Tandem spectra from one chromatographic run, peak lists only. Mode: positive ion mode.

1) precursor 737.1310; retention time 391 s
184.0739  100%
185.0767  32%
186.0783  19%
311.2562  11%
364.2644  5%
636.5939  7%
674.5098  25%
732.6111  6%
733.6127  61%
734.5721  5%

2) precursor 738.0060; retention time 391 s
125.0010  3%
184.0743  100%
185.0772  38%
186.0785  27%
187.0844  3%
636.5872  2%
674.5137  8%
732.6066  2%
733.6143  27%
734.5750  3%

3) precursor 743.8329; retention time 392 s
184.0736  41%
185.0766  9%
601.5191  5%
602.5233  69%
733.6152  6%
734.5670  22%
735.5720  21%
736.5764  29%
737.5818  100%
738.5826  12%

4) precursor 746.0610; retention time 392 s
184.0738  35%
601.5196  5%
602.5244  63%
697.4804  4%
734.5665  43%
735.5739  44%
736.5797  12%
737.5809  28%
738.5891  3%
743.5735  100%

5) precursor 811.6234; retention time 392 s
184.0737  100%
185.0768  15%
637.5225  61%
778.5417  46%
809.0206  5%

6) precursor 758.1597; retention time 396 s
184.0733  54%
185.0773  4%
610.5336  4%
611.5298  4%
612.5327  14%
734.5714  100%
753.5574  21%

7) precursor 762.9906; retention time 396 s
125.0003  4%
184.0739  100%
185.0771  28%
186.0780  12%
612.5369  3%
734.5732  24%
753.5518  7%
757.6249  3%
758.6284  25%
760.1627  3%

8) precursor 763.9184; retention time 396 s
124.9997  4%
184.0741  100%
185.0774  33%
186.0781  21%
187.0824  2%
734.5731  3%
758.6191  2%
761.1674  2%

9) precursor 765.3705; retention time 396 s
184.0734  20%
185.0767  9%
186.0775  7%
187.0784  1%
579.5399  1%
580.5421  6%
624.5059  5%
762.5948  29%
763.5967  100%

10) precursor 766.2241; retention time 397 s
184.0741  10%
185.0768  4%
186.0770  4%
341.3052  2%
580.5413  12%
623.5152  3%
624.5090  11%
625.5200  30%
762.5882  32%
763.5955  100%

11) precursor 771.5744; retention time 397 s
184.0745  15%
580.5405  13%
624.5034  11%
625.5186  57%
760.5762  37%
762.6022  23%
763.5931  100%
765.5319  8%
765.5917  38%
766.5314  73%

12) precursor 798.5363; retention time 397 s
184.0736  24%
580.5403  9%
625.5154  54%
760.5842  45%
762.5967  27%
763.5912  100%
765.6027  34%
766.5499  58%
771.6111  9%
782.5645  50%

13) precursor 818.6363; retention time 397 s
184.0738  21%
625.5140  15%
677.5542  6%
760.5883  100%
763.5949  23%
765.5984  9%
766.5431  14%
782.5677  16%
798.5507  24%
818.6362  27%

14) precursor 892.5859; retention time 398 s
184.0739  12%
751.5682  4%
760.5853  6%
834.6036  100%

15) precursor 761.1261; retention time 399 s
86.0982  2%
125.0007  5%
184.0739  100%
185.0765  22%
496.3383  2%
758.1620  2%
759.1629  6%

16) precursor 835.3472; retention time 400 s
86.0980  3%
125.0006  7%
184.0735  100%
184.8574  4%
184.9620  4%
185.0757  25%
524.3718  3%
525.3749  3%
652.5366  2%
832.9421  16%

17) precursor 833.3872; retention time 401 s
184.0728  39%
466.2704  1%
522.3587  2%
603.5341  1%
773.5207  1%
786.6025  100%
809.5974  1%
810.5995  2%

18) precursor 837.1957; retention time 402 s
184.0734  100%
185.0764  31%
186.0775  17%
652.5394  15%
786.6041  43%
832.5895  3%
833.5905  18%
834.6000  14%
834.9417  4%

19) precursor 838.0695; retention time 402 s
125.0004  3%
184.0734  100%
185.0767  31%
186.0774  19%
187.0809  2%
652.5388  13%
653.5425  5%
786.5944  4%

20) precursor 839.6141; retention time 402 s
184.0732  16%
185.0765  6%
186.0779  6%
187.0799  1%
652.5420  3%
653.5488  3%
654.5511  8%
836.6077  11%
837.6134  100%
839.6176  78%

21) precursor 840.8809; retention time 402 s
184.0737  14%
185.0760  6%
186.0781  7%
652.5406  4%
653.5459  4%
654.5519  23%
655.5647  67%
836.6104  9%
837.6131  100%
838.6163  27%

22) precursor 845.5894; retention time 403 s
184.0727  20%
654.5530  3%
655.5668  27%
786.5963  7%
787.6053  100%
834.6020  26%
837.6079  19%
838.6127  5%
839.6161  39%
840.5939  29%

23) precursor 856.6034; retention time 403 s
184.0726  5%
651.5281  10%
673.5182  83%
787.6068  54%
797.5117  100%
834.5974  17%
839.6180  8%
840.5991  7%
845.6580  12%
853.8551  5%

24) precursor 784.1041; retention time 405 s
184.0737  10%
387.2872  25%
390.2778  8%
510.2945  1%
635.5400  50%
718.5737  3%
750.5456  5%
776.5621  100%

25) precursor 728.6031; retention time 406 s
124.9979  1%
184.0741  60%
239.2400  1%
264.2700  3%
478.3285  3%
480.3524  2%
548.5452  3%
577.5208  100%
710.5925  7%
718.5730  86%

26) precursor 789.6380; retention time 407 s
184.0738  73%
185.0772  23%
186.0779  14%
577.5208  30%
579.5333  6%
604.5416  15%
627.5354  100%
718.5727  36%
745.6218  86%
768.5656  100%

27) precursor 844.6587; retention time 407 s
170.0576  1%
184.0738  35%
524.3810  2%
651.5353  33%
679.5615  6%
703.5619  4%
762.5974  5%
786.6018  75%
810.6016  100%
820.5949  47%

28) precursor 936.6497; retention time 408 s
184.0742  22%
651.5340  3%
727.5643  5%
786.5997  13%
793.5546  2%
810.6032  93%
820.5867  3%
844.6465  2%
868.6544  18%
936.6500  100%

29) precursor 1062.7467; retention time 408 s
184.0744  14%
786.5963  5%
793.5606  2%
810.6016  45%
820.5892  1%
844.6487  1%
868.6544  9%
936.6496  100%
1044.7407  3%
1062.7462  36%

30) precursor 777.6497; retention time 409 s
184.0734  34%
185.0765  4%
378.2772  5%
385.2750  13%
621.5262  3%
636.5394  3%
651.5374  37%
719.5714  12%
762.5900  100%
777.6445  51%

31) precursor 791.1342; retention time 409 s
184.0739  36%
385.2762  7%
387.2854  3%
388.2934  3%
636.5425  8%
651.5309  42%
719.5818  18%
762.5929  100%
777.5635  18%
777.6454  79%

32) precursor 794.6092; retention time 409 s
342.3089  3%
651.5322  39%
652.5366  56%
653.5388  100%
654.6078  3%
655.0131  3%
655.2122  8%
655.5998  4%
762.5918  3%
792.0262  4%

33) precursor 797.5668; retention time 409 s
341.3046  1%
342.3098  2%
608.5704  2%
651.5355  11%
652.5375  15%
653.5401  100%
654.5428  2%
656.5508  4%
794.5576  4%
797.5739  9%

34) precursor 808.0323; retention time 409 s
184.0735  2%
608.5691  7%
628.5499  2%
651.5347  8%
652.5358  14%
653.5417  100%
654.5483  6%
656.5510  12%
794.5623  2%
797.5777  19%

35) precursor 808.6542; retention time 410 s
184.0732  16%
608.5726  5%
625.5074  5%
651.5333  8%
652.5360  14%
653.5413  100%
654.5486  5%
656.5468  9%
749.5068  6%
797.5748  19%

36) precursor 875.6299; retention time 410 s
184.0735  3%
225.1002  1%
629.5467  2%
651.5349  62%
673.5185  23%
691.5277  1%
771.4898  17%
774.5446  7%
814.5380  100%
875.6235  16%

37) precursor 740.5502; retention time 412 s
361.2731  33%
378.2781  17%
385.2722  16%
597.5302  10%
599.5127  6%
681.4820  6%
713.5051  5%
730.5395  44%
738.5449  100%
740.5539  59%

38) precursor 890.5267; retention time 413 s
124.9995  2%
184.0734  66%
480.3439  3%
504.3454  7%
603.5323  40%
744.5915  100%
787.4628  1%
830.5008  9%
890.5261  2%

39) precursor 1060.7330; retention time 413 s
184.0724  13%
367.1869  1%
480.3464  1%
603.5336  13%
744.5906  43%
787.4545  4%
830.5025  14%
890.5300  3%
890.6456  11%
1060.7362  100%

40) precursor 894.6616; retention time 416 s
184.0731  11%
633.5838  1%
677.5507  57%
753.5742  22%
760.5869  20%
774.6057  2%
818.5908  100%
835.6024  2%
836.6110  42%

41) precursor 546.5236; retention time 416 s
250.2537  8%
262.2536  75%
280.2630  12%
284.2963  2%
301.1417  85%
366.2543  2%
366.2685  4%
516.5087  3%
528.5183  7%
546.5250  100%

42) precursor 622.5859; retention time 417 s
59.0631  30%
250.2550  4%
262.2531  47%
280.2649  8%
528.5162  7%
546.5248  100%
551.4994  2%
564.5347  18%
586.5172  96%
622.5875  73%

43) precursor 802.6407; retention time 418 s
184.0732  19%
390.2781  3%
413.3034  8%
627.5349  8%
649.5176  15%
734.5723  7%
744.5900  100%
747.4943  8%
790.5383  70%
790.6310  9%

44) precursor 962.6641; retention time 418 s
184.0735  16%
390.2770  1%
413.3025  3%
649.5183  1%
661.5593  1%
744.5909  40%
790.5303  10%
790.6400  1%
802.5959  25%
962.6653  100%

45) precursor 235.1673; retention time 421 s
57.0728  84%
179.1040  100%
218.1063  14%

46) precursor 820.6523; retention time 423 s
184.0734  14%
623.5035  3%
762.6011  100%
764.5240  2%
800.5746  7%
820.6461  34%

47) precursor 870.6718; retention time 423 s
184.0736  16%
623.5022  3%
729.5858  1%
762.6031  100%
764.5215  2%
812.6175  3%
820.6382  23%

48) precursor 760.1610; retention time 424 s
124.9992  1%
184.0733  100%
185.0759  11%
742.6320  3%
758.2030  1%

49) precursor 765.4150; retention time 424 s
184.0735  100%
185.0762  34%
186.0779  24%
187.0807  3%
580.5315  2%
624.5031  3%
759.6355  8%
760.6327  87%
763.1647  6%

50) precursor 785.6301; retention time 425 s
184.0732  16%
294.3156  14%
307.3000  11%
385.2742  100%
392.2922  43%
580.5378  16%
602.5193  36%
635.5364  20%
726.5126  64%
776.5594  15%

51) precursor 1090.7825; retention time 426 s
184.0735  8%
762.6065  2%
785.5842  3%
824.6280  2%
834.5966  8%
862.6310  33%
890.6613  14%
1090.7838  100%

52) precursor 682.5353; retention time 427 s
264.2682  6%
311.2946  5%
361.2722  10%
516.5074  4%
534.5269  7%
610.5861  100%
622.3140  4%
639.6203  44%
665.5159  5%
682.5417  14%

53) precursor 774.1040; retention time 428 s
184.0736  14%
311.2959  5%
361.2717  21%
610.5900  100%
639.5908  8%
639.6295  34%
682.5439  33%
682.6303  13%
762.6017  15%
763.6066  15%

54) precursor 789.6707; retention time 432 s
86.0972  4%
124.9997  8%
184.0728  100%
184.9635  5%
185.0747  39%
524.3700  4%
525.3735  6%
637.5563  7%
778.5790  6%
787.1065  27%

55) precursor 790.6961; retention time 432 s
86.0976  1%
125.0001  4%
184.0732  100%
185.0758  41%
186.0775  19%
524.3703  1%
525.3740  2%
526.3743  2%
605.5508  1%
788.1052  10%

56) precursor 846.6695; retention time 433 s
184.0735  14%
788.6159  100%
838.6343  1%
839.6386  13%
846.6709  25%

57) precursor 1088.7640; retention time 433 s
184.0738  10%
788.6190  49%
846.6655  7%
1085.2864  1%
1088.7722  100%

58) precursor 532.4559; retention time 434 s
55.0208  2%
89.0071  1%
115.0217  2%
143.0163  41%
161.0265  5%
329.2152  42%
347.2239  4%
515.4131  100%

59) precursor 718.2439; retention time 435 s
143.0160  8%
161.0272  1%
184.0732  13%
329.2155  32%
347.2261  3%
515.4123  100%
532.4406  22%
577.5248  6%

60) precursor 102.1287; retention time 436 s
53.0063  1%
57.0732  2%
58.0686  3%
60.0477  67%
60.0839  32%
74.0988  2%
102.1295  100%

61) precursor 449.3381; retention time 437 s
59.0635  13%
121.0299  1%
149.0241  100%
167.0349  10%
279.1622  6%
301.1404  8%
391.2863  20%
449.3406  5%

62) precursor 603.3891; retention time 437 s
149.0238  100%
167.0329  13%
191.0699  2%
279.1533  7%
279.1686  3%
301.1424  18%
391.2761  14%
391.2945  25%
449.3325  12%
449.3541  11%

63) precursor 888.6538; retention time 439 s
184.0730  9%
701.5443  1%
788.6195  2%
797.5982  2%
815.6312  10%
825.5300  2%
862.6345  100%
884.6205  16%
884.7119  1%
888.6436  25%

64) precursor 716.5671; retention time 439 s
285.2442  16%
291.1117  4%
313.2737  16%
339.2904  7%
378.2776  4%
523.4761  39%
535.3338  100%
535.5275  7%
558.5150  7%
716.5600  25%

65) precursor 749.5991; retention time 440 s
265.2552  2%
308.2955  1%
339.2929  1%
605.5525  100%
606.5532  3%
607.5564  3%
608.5598  13%
746.5717  6%

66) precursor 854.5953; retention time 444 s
184.0736  5%
624.5993  10%
631.5652  5%
632.5696  81%
671.6179  1%
773.5941  100%
794.5385  1%
795.6063  2%
796.5859  1%
854.5894  8%

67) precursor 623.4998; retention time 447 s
59.0618  2%
311.2600  16%
313.2743  29%
549.4878  42%
567.5032  2%
567.5386  2%
584.3988  2%
584.5187  14%
589.4864  100%
589.5339  81%

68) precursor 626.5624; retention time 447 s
59.0642  7%
311.2596  18%
313.2731  27%
549.4879  50%
567.4958  4%
584.5345  13%
589.4823  73%
589.5347  100%
623.5177  38%
623.5995  4%

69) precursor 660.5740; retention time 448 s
293.2269  3%
311.2370  5%
313.2742  45%
314.2807  3%
385.2759  8%
623.5046  18%
639.4953  100%
641.5157  12%
643.5168  3%
658.5349  44%

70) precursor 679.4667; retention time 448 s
311.2385  6%
313.2750  31%
314.2765  6%
385.2762  6%
623.5009  18%
639.4968  100%
641.5164  13%
658.5406  39%
660.5524  16%
679.4708  16%

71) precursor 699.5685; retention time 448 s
59.0632  9%
313.2748  23%
623.5027  15%
639.4926  100%
641.5130  11%
658.5425  33%
660.5494  12%
679.3630  13%
679.4717  27%
699.5613  10%

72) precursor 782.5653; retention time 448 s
313.2752  16%
623.5025  11%
639.4948  63%
641.5178  6%
658.5410  22%
660.5530  9%
679.4706  11%
699.6432  10%
723.4998  9%
782.5715  100%

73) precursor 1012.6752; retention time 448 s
639.4966  26%
658.5427  10%
679.4707  7%
699.5496  7%
723.5022  6%
782.5702  79%
782.6614  5%
829.5992  5%
953.5970  10%
1012.6754  100%

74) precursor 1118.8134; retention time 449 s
184.0735  5%
639.4915  4%
658.5327  1%
679.4779  1%
699.5829  1%
782.5638  16%
829.6093  3%
953.6028  5%
1012.6751  46%
1118.8169  100%

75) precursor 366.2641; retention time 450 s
88.1136  100%
149.0237  12%
301.1432  51%
366.2661  6%

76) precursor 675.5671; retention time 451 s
59.0632  89%
149.0237  7%
167.0365  2%
279.1645  3%
301.1462  5%
391.2885  10%
413.2651  54%
449.3366  17%
640.6531  2%
675.5689  100%

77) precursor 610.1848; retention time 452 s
262.2542  56%
280.2644  9%
313.2743  18%
337.2738  17%
355.0691  9%
556.5448  10%
574.5559  100%
575.5026  23%
592.5641  22%
610.1821  23%

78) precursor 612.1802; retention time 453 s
262.2523  28%
313.2723  36%
337.2772  33%
355.0680  22%
574.5552  100%
575.5044  44%
592.5666  19%
610.1868  34%
610.5474  26%
612.1849  16%

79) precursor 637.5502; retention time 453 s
269.2279  8%
287.2368  17%
313.2734  39%
574.5538  24%
575.5065  13%
599.5083  8%
610.5478  8%
612.1848  7%
617.5139  100%
637.5458  11%

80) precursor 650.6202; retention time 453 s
59.0629  36%
287.2401  13%
313.2724  27%
574.5577  25%
599.5145  9%
617.5146  100%
620.5224  11%
637.4584  14%
637.5591  18%
650.6199  81%

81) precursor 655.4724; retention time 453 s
313.2729  19%
574.5576  21%
575.5092  7%
592.5609  6%
610.1914  10%
612.1799  7%
617.5150  65%
637.5614  9%
650.6188  83%
655.4697  100%

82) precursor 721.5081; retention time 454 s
59.0633  7%
383.1433  1%
439.2051  4%
495.2669  11%
551.3310  11%
580.5378  1%
607.3932  10%
663.4563  10%
719.2058  2%
721.5062  100%

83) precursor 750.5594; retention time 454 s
88.1133  11%
683.5039  1%
685.4377  5%
721.5090  16%
726.5443  5%
748.1650  2%
750.5580  100%

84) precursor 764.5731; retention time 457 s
102.1291  12%
339.2906  62%
392.2937  28%
579.5354  9%
589.5552  19%
623.5042  4%
663.4565  4%
665.4932  15%
730.5753  100%
764.5790  90%

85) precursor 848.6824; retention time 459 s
184.0740  13%
651.5367  33%
652.5984  11%
776.5934  20%
790.6342  100%
792.5542  24%
819.6884  3%
835.5699  2%
835.6652  76%

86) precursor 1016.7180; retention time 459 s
184.0733  14%
651.5351  28%
652.6026  1%
776.6034  2%
790.6329  64%
792.5496  15%
835.6656  12%
848.5281  1%
848.6521  32%
1016.7167  100%

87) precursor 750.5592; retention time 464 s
88.1131  10%
363.2889  2%
580.5359  7%
601.5209  8%
609.5732  20%
619.5272  3%
636.5555  7%
641.5140  78%
721.5077  73%
750.5641  100%

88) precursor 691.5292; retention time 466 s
264.2687  24%
282.2792  7%
301.1416  39%
413.2669  100%
534.5235  18%
552.5360  24%
552.6329  3%
657.4860  34%
657.5887  5%
691.5298  75%

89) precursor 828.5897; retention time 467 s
164.0087  2%
309.2779  6%
607.5698  66%
629.5546  8%
687.5768  3%
727.5306  4%
748.5852  57%
770.5663  58%
785.5485  7%
828.5891  100%

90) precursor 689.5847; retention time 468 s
239.2367  3%
287.2344  3%
313.2725  88%
327.2891  17%
551.5026  100%
569.5225  4%
586.5374  30%
631.5233  3%
648.4986  8%
648.5433  11%

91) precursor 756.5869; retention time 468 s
313.2719  69%
327.2865  11%
365.3044  19%
392.2949  8%
551.5012  100%
586.5393  25%
648.5553  15%
689.4595  4%
689.5455  5%
756.5834  78%

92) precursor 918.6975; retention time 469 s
184.0728  28%
415.3232  2%
551.5041  4%
652.6024  4%
756.5822  7%
776.5919  7%
806.6124  45%
835.6381  56%
890.6630  71%
918.6950  100%

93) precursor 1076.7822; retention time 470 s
184.0735  5%
857.6436  4%
981.6376  5%
1015.4739  1%
1018.7247  100%
1040.7094  11%
1076.7792  38%

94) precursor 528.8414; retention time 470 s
86.0981  2%
124.9980  3%
163.0159  4%
184.0714  2%
261.1186  3%
261.1694  1%
367.1931  100%
368.1908  1%
507.3513  26%
511.4812  1%

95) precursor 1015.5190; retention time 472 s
184.0727  3%
313.2708  3%
591.4966  30%
627.5373  3%
633.5818  100%
645.5488  7%
662.5720  14%
690.4742  3%
774.5016  3%
774.6042  87%

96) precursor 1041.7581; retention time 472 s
774.6040  3%
836.6567  5%
857.6394  9%
858.6448  65%
981.6349  8%
982.6375  100%
1038.3865  9%

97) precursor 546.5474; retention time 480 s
89.0638  3%
133.0878  11%
151.0966  95%
291.2407  5%
333.2976  5%
347.3116  4%
511.3578  5%
529.3596  6%
529.3768  5%
546.5477  100%

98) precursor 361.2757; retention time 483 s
59.0663  7%
60.0666  6%
93.0679  6%
97.0682  6%
119.0853  13%
131.0881  17%
164.0954  5%
237.1640  6%
301.1522  18%
361.2721  100%

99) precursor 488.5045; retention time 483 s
89.0605  21%
107.0716  80%
163.0780  37%
164.0844  57%
361.2033  42%
361.2453  24%
361.2773  100%
361.3169  21%
471.4828  42%
488.5034  77%

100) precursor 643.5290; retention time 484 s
301.1398  14%
337.2729  16%
339.2885  14%
341.3046  16%
365.3079  3%
540.5336  16%
603.5357  70%
621.5511  3%
638.5701  31%
643.5366  100%

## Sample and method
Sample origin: Mus musculus
Run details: time: 1 year old; genotype: wild type; material: retinal tissue
Dataset: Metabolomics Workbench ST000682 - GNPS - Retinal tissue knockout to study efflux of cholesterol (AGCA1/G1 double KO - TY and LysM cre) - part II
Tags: Metabolomics Workbench, ST000682, MS analysis
